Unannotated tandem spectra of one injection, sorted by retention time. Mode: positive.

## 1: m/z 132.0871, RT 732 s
> (117.114; 9)
> (105.069; 46)
> (104.103; 100)

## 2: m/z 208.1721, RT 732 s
> (191.078; 10)
> (190.093; 45)
> (180.093; 13)
> (179.076; 4)
> (167.053; 11)
> (166.070; 100)
> (165.113; 10)
> (164.074; 7)
> (148.111; 6)

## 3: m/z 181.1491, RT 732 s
> (165.058; 6)
> (164.012; 6)
> (154.035; 8)
> (153.041; 100)
> (139.062; 11)
> (138.021; 11)
> (136.139; 18)
> (113.064; 12)
> (86.077; 43)
> (70.021; 10)

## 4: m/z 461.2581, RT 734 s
> (443.250; 13)
> (433.264; 16)
> (377.178; 22)
> (376.184; 100)
> (349.273; 5)
> (348.241; 20)
> (330.136; 11)
> (279.114; 11)

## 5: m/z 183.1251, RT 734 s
> (156.154; 5)
> (155.167; 100)
> (139.128; 5)
> (138.124; 91)
> (127.124; 13)
> (70.037; 4)

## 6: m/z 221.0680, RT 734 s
> (219.031; 18)
> (218.268; 79)
> (217.091; 100)
> (216.236; 64)
> (213.978; 25)
> (206.013; 26)
> (194.085; 18)
> (192.962; 39)
> (176.947; 23)
> (134.989; 24)

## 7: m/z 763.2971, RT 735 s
> (745.303; 13)
> (744.264; 10)
> (728.314; 22)
> (727.276; 100)
> (709.333; 10)
> (698.313; 15)
> (697.338; 59)
> (575.293; 14)
> (540.237; 8)
> (539.309; 18)

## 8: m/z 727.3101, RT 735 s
> (710.288; 15)
> (709.273; 45)
> (540.241; 26)
> (539.276; 100)
> (521.227; 11)
> (512.372; 6)
> (511.272; 21)
> (493.256; 6)
> (426.156; 15)
> (369.207; 5)

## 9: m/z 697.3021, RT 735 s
> (510.196; 22)
> (509.213; 100)
> (482.229; 7)
> (481.250; 19)
> (397.074; 7)
> (396.150; 20)

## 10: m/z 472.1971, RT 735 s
> (455.151; 43)
> (454.168; 100)
> (453.219; 52)
> (445.197; 30)
> (444.192; 37)
> (443.142; 30)
> (427.131; 21)
> (426.191; 18)
> (342.232; 14)
> (341.083; 17)

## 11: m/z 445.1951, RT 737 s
> (429.156; 54)
> (428.208; 77)
> (427.160; 100)
> (426.244; 52)
> (418.105; 29)
> (417.144; 51)
> (416.158; 57)
> (400.254; 30)
> (399.174; 33)
> (398.097; 26)

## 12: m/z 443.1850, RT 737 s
> (426.146; 100)
> (425.154; 78)
> (416.247; 50)
> (415.277; 77)
> (400.363; 20)
> (398.149; 29)
> (397.045; 23)
> (395.005; 23)
> (330.131; 33)
> (286.688; 26)

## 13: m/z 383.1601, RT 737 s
> (296.107; 6)
> (287.097; 16)
> (286.146; 100)
> (268.076; 5)
> (173.059; 17)
> (171.038; 6)
> (116.068; 5)

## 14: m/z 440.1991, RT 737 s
> (423.154; 7)
> (422.104; 39)
> (383.164; 11)
> (326.172; 10)
> (325.201; 86)
> (287.090; 11)
> (286.161; 100)
> (268.143; 11)
> (250.099; 5)
> (171.122; 10)

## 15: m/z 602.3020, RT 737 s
> (584.301; 10)
> (583.179; 18)
> (575.309; 26)
> (574.304; 100)
> (573.308; 89)
> (557.209; 7)
> (490.069; 8)
> (489.158; 24)
> (488.108; 18)
> (318.170; 6)

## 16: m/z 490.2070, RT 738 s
> (473.142; 37)
> (472.195; 100)
> (463.264; 14)
> (462.244; 38)
> (454.117; 25)
> (446.182; 10)
> (444.248; 15)
> (442.133; 12)
> (424.123; 20)
> (358.970; 13)

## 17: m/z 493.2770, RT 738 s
> (476.039; 10)
> (475.194; 100)
> (474.195; 15)
> (465.262; 32)
> (464.198; 14)
> (448.218; 12)
> (447.290; 13)
> (394.110; 10)
> (336.118; 8)
> (281.046; 11)

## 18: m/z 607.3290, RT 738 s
> (579.357; 10)
> (509.253; 20)
> (508.275; 100)
> (480.206; 6)
> (413.282; 14)
> (409.130; 6)

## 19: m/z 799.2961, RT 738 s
> (782.367; 41)
> (781.330; 93)
> (772.226; 18)
> (771.289; 20)
> (703.316; 23)
> (702.371; 22)
> (685.288; 21)
> (684.260; 100)
> (683.281; 21)
> (627.159; 19)

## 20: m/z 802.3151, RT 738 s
> (792.487; 17)
> (784.411; 67)
> (783.344; 100)
> (773.457; 17)
> (766.176; 27)
> (757.088; 16)
> (744.513; 29)
> (727.350; 14)
> (726.213; 14)
> (630.220; 20)

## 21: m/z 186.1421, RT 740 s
> (169.075; 8)
> (168.086; 35)
> (158.143; 14)
> (145.071; 10)
> (144.124; 100)

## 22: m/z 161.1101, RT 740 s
> (144.084; 100)

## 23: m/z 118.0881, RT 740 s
> (113.170; 73)
> (90.358; 100)

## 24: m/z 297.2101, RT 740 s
> (280.220; 29)
> (279.175; 58)
> (269.114; 50)
> (241.108; 31)
> (229.132; 100)
> (212.059; 74)
> (200.138; 31)
> (186.115; 32)
> (184.076; 48)
> (178.977; 26)

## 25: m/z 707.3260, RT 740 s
> (690.289; 31)
> (689.289; 100)
> (688.304; 16)
> (680.297; 7)
> (679.288; 22)
> (671.342; 11)
> (662.338; 9)
> (641.244; 9)
> (576.221; 16)
> (478.234; 10)

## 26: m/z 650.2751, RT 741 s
> (633.304; 16)
> (632.325; 100)
> (623.291; 15)
> (622.289; 65)
> (621.430; 15)
> (604.350; 15)
> (551.170; 32)
> (550.177; 92)
> (537.154; 31)
> (422.953; 15)

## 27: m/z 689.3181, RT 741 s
> (672.159; 40)
> (671.314; 83)
> (670.372; 38)
> (662.275; 33)
> (661.294; 100)
> (660.028; 26)
> (644.315; 24)
> (632.196; 35)
> (547.258; 28)
> (493.117; 38)

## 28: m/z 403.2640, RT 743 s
> (386.228; 26)
> (330.190; 8)
> (329.255; 100)
> (318.181; 26)
> (301.213; 34)

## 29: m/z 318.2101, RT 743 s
> (273.136; 33)
> (262.041; 14)
> (261.112; 100)
> (234.062; 8)
> (233.120; 49)
> (120.075; 16)

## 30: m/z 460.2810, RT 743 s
> (444.301; 25)
> (443.300; 100)
> (442.272; 13)
> (415.261; 9)
> (387.268; 19)
> (386.228; 74)
> (375.144; 36)
> (347.226; 13)
> (273.074; 27)
> (245.178; 9)

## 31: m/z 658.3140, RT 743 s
> (641.393; 23)
> (640.311; 100)
> (639.324; 18)
> (631.386; 19)
> (630.295; 89)
> (613.346; 8)
> (545.289; 18)
> (544.160; 8)
> (488.212; 6)
> (470.125; 7)

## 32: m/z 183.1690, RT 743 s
> (156.114; 9)
> (155.118; 100)
> (139.171; 8)
> (138.163; 89)
> (127.150; 15)

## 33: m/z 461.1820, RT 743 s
> (444.173; 13)
> (443.212; 66)
> (442.217; 24)
> (434.200; 19)
> (433.280; 28)
> (425.141; 12)
> (415.304; 12)
> (376.204; 100)
> (348.204; 20)
> (279.319; 11)

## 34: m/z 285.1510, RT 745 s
> (267.110; 12)
> (257.143; 14)
> (240.149; 18)
> (239.129; 100)
> (190.136; 6)

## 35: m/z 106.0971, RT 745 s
> (79.629; 16)
> (79.007; 100)
> (77.872; 21)

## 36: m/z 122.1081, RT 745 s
> (95.044; 7)
> (94.110; 100)
> (79.999; 9)
> (67.971; 6)

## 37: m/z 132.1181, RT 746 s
> (117.112; 45)
> (115.860; 7)
> (115.148; 100)
> (114.090; 69)
> (105.045; 15)
> (103.947; 21)
> (102.939; 9)
> (91.020; 22)
> (88.047; 33)
> (71.987; 10)

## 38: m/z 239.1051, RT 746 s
> (222.097; 13)
> (212.085; 6)
> (211.125; 100)
> (210.166; 6)
> (194.132; 19)
> (147.094; 9)
> (132.087; 26)
> (120.080; 6)
> (119.091; 9)
> (91.096; 7)

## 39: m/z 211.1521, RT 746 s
> (195.113; 15)
> (194.110; 100)
> (184.121; 10)
> (182.103; 20)
> (132.028; 11)
> (120.159; 79)
> (119.136; 91)
> (108.147; 12)
> (91.103; 10)
> (80.042; 11)

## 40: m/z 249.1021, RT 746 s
> (232.055; 19)
> (231.086; 22)
> (222.127; 32)
> (221.084; 100)
> (220.158; 32)
> (207.081; 15)
> (206.020; 20)
> (204.069; 20)
> (195.084; 13)
> (194.058; 10)

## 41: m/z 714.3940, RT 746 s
> (697.415; 20)
> (696.344; 50)
> (687.423; 46)
> (686.374; 100)
> (670.332; 6)
> (669.376; 7)
> (602.260; 15)
> (601.319; 38)
> (544.291; 14)
> (431.234; 7)

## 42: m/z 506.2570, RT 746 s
> (488.235; 6)
> (432.173; 22)
> (431.236; 100)
> (409.185; 7)
> (404.192; 12)
> (403.250; 51)
> (336.204; 6)
> (319.153; 11)
> (318.148; 55)
> (261.145; 5)

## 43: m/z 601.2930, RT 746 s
> (584.361; 6)
> (583.259; 18)
> (574.348; 31)
> (573.337; 100)
> (557.276; 4)
> (556.279; 6)
> (489.265; 6)
> (488.219; 20)
> (431.269; 9)
> (318.186; 4)

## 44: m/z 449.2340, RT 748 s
> (432.144; 5)
> (431.219; 19)
> (403.242; 16)
> (336.125; 18)
> (319.101; 16)
> (318.120; 100)
> (280.119; 12)
> (279.158; 87)
> (171.080; 21)
> (143.081; 5)

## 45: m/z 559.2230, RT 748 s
> (542.262; 11)
> (541.263; 42)
> (532.261; 31)
> (531.289; 100)
> (514.262; 17)
> (488.208; 8)
> (446.143; 22)
> (431.200; 14)
> (335.221; 5)
> (318.142; 5)

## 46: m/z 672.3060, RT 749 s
> (655.297; 33)
> (654.307; 100)
> (645.238; 13)
> (644.300; 60)
> (627.259; 10)
> (559.244; 30)
> (557.135; 8)
> (544.275; 13)
> (431.215; 10)
> (394.133; 31)

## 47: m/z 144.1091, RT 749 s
> (128.126; 9)
> (125.970; 5)
> (117.131; 100)
> (116.097; 8)

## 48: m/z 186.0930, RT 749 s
> (170.130; 5)
> (169.036; 5)
> (168.068; 42)
> (158.098; 23)
> (145.014; 7)
> (144.077; 100)
> (130.105; 7)

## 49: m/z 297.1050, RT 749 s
> (280.070; 40)
> (279.100; 100)
> (269.186; 37)
> (240.986; 21)
> (229.036; 16)
> (226.022; 8)
> (225.096; 16)
> (212.016; 40)
> (186.108; 43)
> (183.966; 23)

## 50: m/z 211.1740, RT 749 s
> (195.051; 28)
> (194.114; 74)
> (192.226; 13)
> (184.146; 15)
> (183.082; 26)
> (182.029; 30)
> (132.070; 12)
> (120.066; 65)
> (119.107; 100)
> (108.096; 15)

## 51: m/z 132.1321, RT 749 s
> (117.050; 8)
> (115.105; 5)
> (105.065; 100)
> (103.958; 5)

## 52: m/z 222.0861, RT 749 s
> (205.146; 7)
> (204.105; 23)
> (195.092; 25)
> (194.127; 100)
> (193.149; 37)
> (180.027; 7)
> (179.083; 14)
> (176.188; 10)
> (175.138; 10)
> (165.047; 13)

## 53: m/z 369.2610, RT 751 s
> (352.283; 21)
> (296.160; 12)
> (295.185; 100)
> (284.181; 14)
> (267.264; 23)
> (256.229; 6)
> (239.234; 8)

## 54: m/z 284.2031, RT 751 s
> (256.095; 8)
> (240.010; 9)
> (239.156; 100)
> (228.132; 7)
> (227.154; 59)
> (200.119; 4)
> (199.188; 51)
> (171.054; 35)
> (86.089; 19)

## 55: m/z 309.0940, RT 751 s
> (299.119; 25)
> (282.058; 15)
> (281.090; 100)
> (261.062; 10)
> (233.118; 4)

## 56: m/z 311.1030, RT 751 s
> (300.098; 22)
> (293.135; 5)
> (292.120; 12)
> (283.079; 17)
> (282.066; 100)
> (281.299; 7)
> (265.943; 5)
> (265.102; 51)
> (264.121; 7)
> (262.074; 9)

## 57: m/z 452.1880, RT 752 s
> (435.129; 57)
> (434.202; 100)
> (433.204; 62)
> (425.145; 37)
> (424.189; 58)
> (423.223; 31)
> (407.242; 37)
> (406.192; 28)
> (337.028; 47)
> (336.144; 24)

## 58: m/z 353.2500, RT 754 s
> (335.262; 34)
> (269.012; 7)
> (268.074; 100)
> (241.107; 8)
> (240.127; 85)
> (154.196; 5)

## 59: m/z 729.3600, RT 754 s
> (712.323; 28)
> (711.311; 100)
> (702.312; 5)
> (701.355; 17)
> (616.278; 5)

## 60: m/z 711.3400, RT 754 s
> (694.320; 41)
> (693.320; 100)
> (684.370; 19)
> (683.346; 67)
> (640.324; 27)
> (598.261; 29)
> (581.232; 38)
> (554.264; 21)
> (553.268; 70)
> (434.175; 60)

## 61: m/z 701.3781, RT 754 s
> (685.332; 29)
> (684.262; 65)
> (628.261; 23)
> (627.294; 82)
> (616.250; 17)
> (599.325; 18)
> (515.243; 34)
> (514.280; 100)
> (505.229; 21)
> (486.321; 12)

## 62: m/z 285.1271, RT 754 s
> (269.140; 6)
> (268.049; 12)
> (267.145; 19)
> (265.966; 6)
> (257.185; 18)
> (255.160; 6)
> (240.091; 25)
> (239.149; 100)
> (238.180; 5)
> (190.096; 5)

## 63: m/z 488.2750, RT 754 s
> (470.255; 11)
> (461.250; 10)
> (460.320; 100)
> (459.718; 6)
> (443.239; 7)
> (386.236; 4)
> (375.100; 19)

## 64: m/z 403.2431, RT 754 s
> (386.216; 23)
> (385.246; 5)
> (330.038; 10)
> (329.147; 100)
> (318.194; 26)
> (302.147; 4)
> (301.197; 27)

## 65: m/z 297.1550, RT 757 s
> (280.145; 46)
> (279.122; 74)
> (269.149; 100)
> (268.045; 28)
> (241.109; 54)
> (229.024; 55)
> (212.081; 47)
> (198.001; 27)
> (186.166; 80)
> (184.157; 65)

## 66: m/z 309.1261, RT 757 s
> (300.024; 5)
> (299.108; 28)
> (282.046; 16)
> (281.106; 100)
> (261.079; 9)

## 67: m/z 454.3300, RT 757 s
> (436.301; 9)
> (427.268; 18)
> (426.298; 100)
> (409.317; 7)
> (341.222; 23)

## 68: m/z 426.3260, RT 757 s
> (410.246; 12)
> (409.280; 100)
> (408.420; 16)
> (381.269; 12)
> (353.206; 12)
> (352.250; 74)
> (341.199; 36)
> (313.211; 13)
> (239.190; 28)
> (188.112; 9)

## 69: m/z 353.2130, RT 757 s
> (336.155; 4)
> (335.153; 16)
> (268.923; 5)
> (268.109; 100)
> (241.150; 4)
> (240.170; 19)

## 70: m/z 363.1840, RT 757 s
> (346.098; 60)
> (345.121; 79)
> (344.089; 37)
> (336.139; 68)
> (335.143; 100)
> (334.175; 33)
> (318.157; 27)
> (317.085; 35)
> (281.084; 25)
> (251.159; 28)

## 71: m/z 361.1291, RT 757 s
> (344.139; 46)
> (343.119; 67)
> (334.151; 48)
> (333.189; 100)
> (319.048; 23)
> (318.117; 19)
> (316.101; 31)
> (315.204; 22)
> (305.132; 22)
> (290.102; 18)

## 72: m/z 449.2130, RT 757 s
> (431.239; 17)
> (403.211; 22)
> (336.063; 18)
> (319.210; 13)
> (318.199; 100)
> (280.140; 11)
> (279.206; 87)
> (171.173; 22)

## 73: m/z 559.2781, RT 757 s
> (542.227; 8)
> (541.234; 36)
> (532.327; 20)
> (531.237; 100)
> (515.066; 11)
> (514.243; 16)
> (447.192; 6)
> (446.181; 33)
> (431.309; 9)
> (389.162; 6)

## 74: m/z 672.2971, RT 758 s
> (655.195; 18)
> (654.383; 100)
> (653.235; 20)
> (645.266; 17)
> (644.282; 29)
> (627.311; 18)
> (607.266; 10)
> (557.147; 16)
> (431.221; 11)
> (394.176; 13)

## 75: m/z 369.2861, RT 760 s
> (352.184; 23)
> (296.261; 18)
> (295.237; 100)
> (284.155; 16)
> (268.195; 6)
> (267.247; 21)
> (256.197; 6)
> (239.232; 8)

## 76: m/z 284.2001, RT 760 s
> (255.974; 7)
> (240.075; 9)
> (239.166; 100)
> (227.162; 67)
> (200.079; 6)
> (199.119; 54)
> (171.062; 36)
> (86.028; 21)

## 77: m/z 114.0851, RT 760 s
> (96.057; 13)
> (86.986; 7)
> (86.055; 100)
> (85.094; 14)
> (67.908; 67)
> (58.909; 21)
> (57.897; 4)

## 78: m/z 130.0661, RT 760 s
> (112.018; 16)
> (102.006; 76)
> (86.013; 100)
> (83.994; 54)
> (74.029; 31)
> (55.997; 55)

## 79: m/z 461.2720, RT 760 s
> (444.229; 8)
> (443.221; 57)
> (434.233; 14)
> (433.264; 98)
> (416.197; 8)
> (415.271; 7)
> (349.127; 14)
> (348.181; 100)
> (330.168; 12)

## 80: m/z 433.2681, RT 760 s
> (417.258; 23)
> (416.225; 88)
> (415.255; 36)
> (398.242; 31)
> (348.223; 97)
> (330.180; 39)
> (320.134; 29)
> (303.132; 21)
> (269.180; 100)
> (241.172; 50)

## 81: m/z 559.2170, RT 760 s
> (542.183; 25)
> (541.262; 100)
> (540.198; 56)
> (532.239; 28)
> (531.136; 48)
> (530.132; 15)
> (513.097; 22)
> (461.192; 16)
> (445.110; 13)
> (443.223; 13)

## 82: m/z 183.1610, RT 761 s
> (156.132; 9)
> (155.157; 100)
> (139.157; 5)
> (138.169; 95)
> (127.116; 14)
> (69.999; 5)

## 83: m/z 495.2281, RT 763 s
> (478.195; 30)
> (477.237; 100)
> (476.098; 78)
> (467.175; 48)
> (466.173; 56)
> (459.203; 28)
> (458.316; 27)
> (452.110; 28)
> (382.345; 40)
> (266.113; 16)

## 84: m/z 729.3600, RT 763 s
> (712.329; 30)
> (711.316; 100)
> (702.297; 5)
> (701.322; 16)
> (601.379; 5)

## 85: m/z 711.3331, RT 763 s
> (694.339; 39)
> (693.380; 100)
> (683.346; 55)
> (640.273; 18)
> (600.263; 18)
> (598.329; 24)
> (581.245; 28)
> (554.261; 21)
> (553.264; 71)
> (434.139; 52)

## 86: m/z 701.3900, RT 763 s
> (685.219; 19)
> (684.304; 70)
> (628.336; 28)
> (627.290; 50)
> (616.318; 27)
> (599.293; 18)
> (515.267; 45)
> (514.252; 100)
> (505.342; 12)
> (431.141; 10)

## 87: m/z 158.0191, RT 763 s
> (130.058; 88)
> (114.096; 66)
> (112.003; 100)
> (102.019; 17)
> (101.105; 7)
> (86.051; 21)
> (84.077; 19)
> (72.999; 21)
> (58.977; 10)
> (55.958; 11)

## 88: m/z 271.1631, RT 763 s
> (254.042; 17)
> (253.134; 100)
> (252.091; 33)
> (242.047; 30)
> (228.045; 20)
> (225.035; 26)
> (224.184; 26)
> (214.045; 16)
> (171.012; 25)
> (164.110; 69)

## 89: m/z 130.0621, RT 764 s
> (112.001; 17)
> (102.057; 100)
> (87.916; 5)
> (86.088; 83)
> (84.018; 95)
> (74.030; 35)
> (55.976; 84)

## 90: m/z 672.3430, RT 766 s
> (655.351; 23)
> (654.323; 100)
> (645.358; 10)
> (644.330; 52)
> (627.291; 6)
> (601.295; 8)
> (559.255; 17)
> (502.231; 7)
> (457.301; 6)
> (431.235; 6)

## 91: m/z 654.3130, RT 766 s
> (637.282; 39)
> (636.296; 100)
> (626.289; 62)
> (611.326; 32)
> (507.270; 58)
> (506.149; 76)
> (496.184; 40)
> (467.235; 72)
> (449.165; 68)
> (396.179; 32)

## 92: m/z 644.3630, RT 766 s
> (628.364; 21)
> (627.314; 93)
> (601.279; 57)
> (599.321; 22)
> (573.259; 13)
> (571.263; 26)
> (570.265; 100)
> (559.230; 36)
> (514.230; 57)
> (457.282; 58)

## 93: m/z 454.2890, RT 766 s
> (436.305; 8)
> (427.302; 21)
> (426.333; 100)
> (409.242; 6)
> (342.142; 4)
> (341.206; 22)

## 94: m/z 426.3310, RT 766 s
> (410.201; 13)
> (409.257; 100)
> (408.322; 14)
> (381.268; 14)
> (353.181; 11)
> (352.221; 80)
> (341.170; 39)
> (313.244; 10)
> (239.157; 23)
> (211.200; 11)

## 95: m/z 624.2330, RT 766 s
> (607.298; 63)
> (606.203; 100)
> (605.155; 80)
> (596.220; 44)
> (595.162; 48)
> (588.148; 42)
> (587.245; 25)
> (579.408; 26)
> (577.255; 24)
> (533.188; 29)

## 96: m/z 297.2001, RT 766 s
> (280.145; 9)
> (269.870; 7)
> (269.095; 94)
> (241.063; 6)
> (229.179; 11)
> (213.052; 5)
> (200.132; 9)
> (198.111; 8)
> (186.129; 100)
> (184.094; 23)

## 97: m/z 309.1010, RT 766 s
> (299.139; 28)
> (282.066; 14)
> (281.117; 100)
> (261.053; 10)

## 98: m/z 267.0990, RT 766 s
> (252.133; 37)
> (249.109; 27)
> (239.099; 41)
> (224.102; 10)
> (223.177; 99)
> (222.169; 13)
> (221.163; 100)
> (200.086; 39)
> (156.043; 14)
> (130.045; 32)

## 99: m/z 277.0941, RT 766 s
> (259.075; 19)
> (258.084; 12)
> (250.148; 17)
> (249.139; 100)
> (248.219; 25)
> (235.088; 22)
> (234.017; 22)
> (233.107; 99)
> (232.151; 19)
> (231.144; 7)

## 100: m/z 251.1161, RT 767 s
> (233.035; 12)
> (224.048; 29)
> (223.167; 100)
> (222.159; 13)
> (208.074; 4)
> (207.164; 30)
> (204.160; 5)
> (136.141; 8)

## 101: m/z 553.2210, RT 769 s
> (536.124; 36)
> (535.152; 87)
> (534.264; 28)
> (525.270; 25)
> (524.159; 21)
> (508.214; 26)
> (507.216; 100)
> (286.130; 13)
> (268.137; 19)
> (240.110; 17)

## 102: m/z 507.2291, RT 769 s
> (489.241; 9)
> (488.245; 5)
> (392.237; 15)
> (352.193; 10)
> (337.109; 7)
> (336.208; 44)
> (335.294; 7)
> (309.211; 18)
> (308.155; 100)

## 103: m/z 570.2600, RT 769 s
> (553.238; 6)
> (552.215; 14)
> (507.231; 28)
> (506.198; 100)
> (456.176; 18)
> (417.176; 6)
> (416.144; 33)
> (399.180; 13)
> (392.219; 14)
> (352.222; 5)

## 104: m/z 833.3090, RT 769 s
> (816.261; 20)
> (815.257; 44)
> (814.180; 37)
> (798.234; 25)
> (797.204; 17)
> (770.393; 68)
> (769.391; 100)
> (663.300; 16)
> (662.299; 52)
> (488.209; 17)

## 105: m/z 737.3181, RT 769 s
> (719.247; 12)
> (710.256; 10)
> (709.340; 31)
> (693.284; 10)
> (680.240; 16)
> (624.187; 14)
> (569.205; 11)
> (541.244; 11)
> (456.147; 100)
> (392.190; 34)

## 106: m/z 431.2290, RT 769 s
> (404.200; 13)
> (403.268; 100)
> (386.253; 5)
> (319.068; 8)
> (318.129; 78)
> (284.092; 5)

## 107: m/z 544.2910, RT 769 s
> (526.304; 13)
> (517.297; 34)
> (516.355; 83)
> (499.270; 13)
> (432.247; 21)
> (431.225; 100)
> (403.308; 9)
> (397.271; 12)
> (319.100; 5)
> (318.060; 15)

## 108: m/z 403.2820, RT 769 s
> (386.218; 25)
> (330.191; 12)
> (329.160; 100)
> (328.329; 5)
> (318.171; 26)
> (301.239; 33)
> (273.078; 7)

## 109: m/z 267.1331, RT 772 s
> (250.073; 18)
> (249.103; 68)
> (248.181; 16)
> (239.087; 52)
> (238.127; 20)
> (223.982; 37)
> (223.055; 100)
> (221.113; 11)
> (211.080; 18)
> (69.994; 22)

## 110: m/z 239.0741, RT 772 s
> (221.104; 28)
> (220.179; 30)
> (212.089; 70)
> (211.153; 100)
> (210.150; 38)
> (209.028; 19)
> (193.119; 25)
> (179.161; 55)
> (138.036; 37)
> (69.979; 31)

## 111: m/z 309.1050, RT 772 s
> (300.070; 4)
> (299.118; 25)
> (282.111; 16)
> (281.078; 100)
> (261.090; 8)
> (233.146; 4)

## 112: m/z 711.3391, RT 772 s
> (694.309; 51)
> (693.356; 100)
> (684.357; 21)
> (683.329; 75)
> (682.259; 31)
> (640.269; 33)
> (598.301; 28)
> (581.259; 50)
> (553.248; 71)
> (434.187; 71)

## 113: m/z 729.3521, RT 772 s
> (712.348; 27)
> (711.374; 100)
> (702.338; 6)
> (701.336; 21)
> (616.309; 6)
> (601.297; 6)

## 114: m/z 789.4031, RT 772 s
> (602.259; 19)
> (601.299; 100)
> (583.277; 4)
> (574.275; 13)
> (573.288; 31)
> (488.230; 6)
> (403.238; 4)
> (318.161; 5)

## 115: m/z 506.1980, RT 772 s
> (489.059; 19)
> (488.183; 94)
> (487.166; 63)
> (479.100; 36)
> (478.170; 100)
> (477.179; 29)
> (461.210; 37)
> (459.165; 21)
> (449.155; 25)
> (375.160; 15)

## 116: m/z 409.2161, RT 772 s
> (391.116; 7)
> (382.109; 5)
> (381.177; 12)
> (380.164; 18)
> (353.121; 5)
> (352.130; 100)
> (324.220; 6)
> (323.124; 5)
> (296.084; 5)

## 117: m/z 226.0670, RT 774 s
> (216.049; 25)
> (199.050; 11)
> (198.087; 100)
> (171.102; 4)

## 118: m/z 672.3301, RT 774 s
> (655.311; 23)
> (654.312; 100)
> (645.357; 12)
> (644.378; 54)
> (627.312; 7)
> (601.312; 13)
> (559.273; 22)
> (502.265; 8)
> (488.234; 7)
> (431.179; 6)

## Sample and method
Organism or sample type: Trichophyton erinacei
MS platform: Orbitrap Fusion
Medium: Sabouraud dextrose broth
Extract: HP-20 resin, acetone eluate
Material: culture broth extract
Strain: IMI 101051
Project: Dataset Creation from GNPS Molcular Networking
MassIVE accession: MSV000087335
